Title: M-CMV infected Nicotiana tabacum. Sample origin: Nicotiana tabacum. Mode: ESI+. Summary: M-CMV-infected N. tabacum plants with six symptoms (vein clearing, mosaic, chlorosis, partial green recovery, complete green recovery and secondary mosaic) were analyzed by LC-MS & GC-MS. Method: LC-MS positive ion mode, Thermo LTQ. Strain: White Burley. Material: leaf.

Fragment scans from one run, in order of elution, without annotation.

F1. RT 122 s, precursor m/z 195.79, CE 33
m/z = 163.85 relInt = 999
m/z = 132.94 relInt = 224
m/z = 88.84 relInt = 193
m/z = 162.95 relInt = 177
m/z = 177.10 relInt = 152
m/z = 178.10 relInt = 62
m/z = 181.79 relInt = 50
m/z = 151.00 relInt = 47

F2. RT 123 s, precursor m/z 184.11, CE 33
m/z = 166.99 relInt = 999
m/z = 123.96 relInt = 201

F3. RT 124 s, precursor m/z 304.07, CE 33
m/z = 286.81 relInt = 999
m/z = 198.97 relInt = 164

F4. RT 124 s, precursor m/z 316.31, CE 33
m/z = 216.16 relInt = 999
m/z = 176.13 relInt = 133
m/z = 217.11 relInt = 84
m/z = 260.12 relInt = 51

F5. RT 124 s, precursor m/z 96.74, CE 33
m/z = 96.87 relInt = 999
m/z = 68.99 relInt = 7
m/z = 54.90 relInt = 6

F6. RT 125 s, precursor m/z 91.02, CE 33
m/z = 89.88 relInt = 999
m/z = 90.93 relInt = 271

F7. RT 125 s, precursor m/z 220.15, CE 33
m/z = 201.98 relInt = 999
m/z = 89.78 relInt = 376
m/z = 184.14 relInt = 248
m/z = 174.15 relInt = 40

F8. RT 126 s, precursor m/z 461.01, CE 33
m/z = 242.12 relInt = 999

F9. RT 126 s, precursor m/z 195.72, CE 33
m/z = 163.95 relInt = 999
m/z = 163.27 relInt = 306
m/z = 178.06 relInt = 75
m/z = 177.03 relInt = 64
m/z = 181.83 relInt = 57

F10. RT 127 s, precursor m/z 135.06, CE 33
m/z = 88.90 relInt = 999
m/z = 135.09 relInt = 301

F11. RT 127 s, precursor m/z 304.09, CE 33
m/z = 286.87 relInt = 999
m/z = 199.00 relInt = 205
m/z = 286.23 relInt = 136
m/z = 285.24 relInt = 44

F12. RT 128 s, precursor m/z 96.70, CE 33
m/z = 96.87 relInt = 999
m/z = 68.95 relInt = 9
m/z = 87.00 relInt = 7
